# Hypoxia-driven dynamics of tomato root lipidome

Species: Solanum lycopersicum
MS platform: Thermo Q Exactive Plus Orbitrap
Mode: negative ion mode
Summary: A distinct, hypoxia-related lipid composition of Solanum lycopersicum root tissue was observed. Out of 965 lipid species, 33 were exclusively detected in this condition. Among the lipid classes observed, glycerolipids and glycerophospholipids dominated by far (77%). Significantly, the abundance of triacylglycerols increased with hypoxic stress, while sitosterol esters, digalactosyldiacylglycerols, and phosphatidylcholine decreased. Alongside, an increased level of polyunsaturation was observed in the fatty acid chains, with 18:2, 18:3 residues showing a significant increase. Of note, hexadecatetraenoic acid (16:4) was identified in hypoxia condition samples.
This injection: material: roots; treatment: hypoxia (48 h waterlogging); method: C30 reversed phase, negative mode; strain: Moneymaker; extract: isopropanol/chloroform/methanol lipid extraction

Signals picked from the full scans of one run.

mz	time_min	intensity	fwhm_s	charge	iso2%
150.8884	0.06	1.3e5	10	-	-
325.8958	0.09	8.8e4	13	1	-
369.8913	0.11	6.9e4	7	-	-
289.8463	0.15	3.1e5	22	-	-
380.9096	0.15	1.4e5	17	-	-
100.9245	0.17	4.9e5	9	-	-
130.9276	0.17	2.3e5	8	-	-
146.9373	0.18	9.5e4	3	-	-
117.9177	0.20	4.3e5	8	-	-
144.9785	0.20	9.7e4	10	-	-
128.9272	0.26	9.6e4	12	-	-
146.9374	0.26	8.5e4	8	-	-
115.9148	0.28	9.3e4	10	-	-
117.9176	0.30	4.2e5	2	-	-
101.9322	0.30	3.8e5	20	-	-
116.9236	0.30	6.9e4	5	-	-
115.9151	0.32	9.0e4	5	-	-
114.9326	0.33	3.6e5	41	-	-
115.8797	0.33	7.7e4	3	-	-
115.9151	0.36	8.4e4	5	-	-
144.8661	0.37	8.6e4	7	-	-
116.9236	0.38	6.3e4	5	-	-
133.9222	0.41	4.7e5	6	-	-
117.9177	0.41	3.2e5	6	-	-
144.9164	0.48	9.6e4	22	-	-
100.9244	0.48	3.5e5	9	-	-
115.9149	0.50	7.8e4	18	-	-
293.1758	0.51	1.2e5	19	-	-
197.8071	0.54	1.3e5	10	-	-
195.8100	0.54	1.2e5	3	-	-
199.8042	0.54	6.9e4	3	-	-
115.8794	0.55	8.4e4	9	-	-
144.9278	0.55	8.1e4	16	-	-
144.8664	0.55	7.7e4	7	-	-
133.9222	0.56	4.3e5	6	-	-
279.0720	0.59	1.0e5	8	-	-
205.8390	0.59	6.6e4	8	-	-
160.9343	0.61	6.6e4	37	-	-
100.9244	0.64	3.4e5	8	-	-
117.9176	0.64	3.4e5	8	-	-
113.9250	0.67	4.5e5	3	-	-
144.9797	0.67	6.7e4	7	-	-
113.9248	0.69	5.2e5	4	-	-
133.9222	0.69	3.7e5	3	-	-
100.9244	0.69	3.2e5	1	-	-
117.9237	0.70	9.7e4	15	-	-
115.9150	0.70	6.6e4	12	-	-
146.9221	0.71	1.5e5	8	-	-
144.8650	0.71	6.9e4	3	-	-
128.9272	0.73	6.4e4	15	-	-
144.8664	0.75	7.1e4	8	-	-
118.9227	0.76	4.8e5	6	-	-
100.9244	0.83	4.5e5	9	-	-
131.9143	0.83	4.2e5	27	-	-
117.9177	0.83	3.3e5	25	-	-
132.8989	0.83	3.2e5	8	-	-
165.8934	0.83	2.2e5	6	-	-
130.9276	0.85	3.7e5	36	-	-
137.8905	0.85	2.3e5	9	-	-
163.8393	0.85	2.0e5	8	-	-
132.8665	0.85	1.9e5	19	-	-
365.0181	0.88	5.5e5	14	-	-
131.0336	0.88	5.4e5	11	-	-
385.1140	0.88	5.4e5	10	1	-
421.0908	0.88	5.2e5	6	-	-
288.8586	0.88	5.1e5	6	-	-
298.8873	0.88	4.8e5	6	-	-
286.8616	0.88	4.7e5	8	-	-
162.9114	0.88	4.6e5	6	-	-
312.8645	0.88	4.1e5	6	-	-
364.8776	0.88	3.9e5	6	-	-
244.8765	0.88	3.7e5	6	-	-
358.1296	0.88	3.5e5	13	-	-
120.9263	0.88	3.5e5	8	-	-
374.9065	0.88	3.5e5	8	-	-
302.8356	0.88	3.3e5	6	-	-
212.8388	0.88	3.2e5	6	-	-
127.0364	0.88	3.0e5	10	-	-
226.8158	0.88	2.6e5	8	-	-
200.0194	0.88	2.4e5	10	-	-
555.1638	0.88	2.3e5	6	-	-
459.1639	0.88	2.3e5	6	-	-
380.8515	0.88	2.2e5	6	-	-
390.8806	0.88	2.2e5	6	-	-
294.8036	0.88	2.1e5	9	-	-
228.9932	0.88	2.1e5	13	-	-
384.9353	0.88	1.9e5	6	-	-
374.1245	0.88	1.9e5	11	-	-
255.0276	0.88	1.9e5	8	-	-
469.1927	0.88	1.8e5	11	-	-
269.0588	0.88	1.7e5	9	-	-
659.2164	0.88	1.6e5	6	-	-
268.9014	0.88	1.3e5	9	-	-
269.1885	0.88	1.3e5	8	-	-
212.0196	0.88	1.3e5	11	-	-
314.9909	0.88	1.2e5	6	-	-
442.8938	0.88	1.2e5	6	-	-
447.1508	0.88	1.1e5	8	-	-
623.2403	0.88	1.1e5	8	-	-
176.8884	0.88	1.1e5	6	-	-
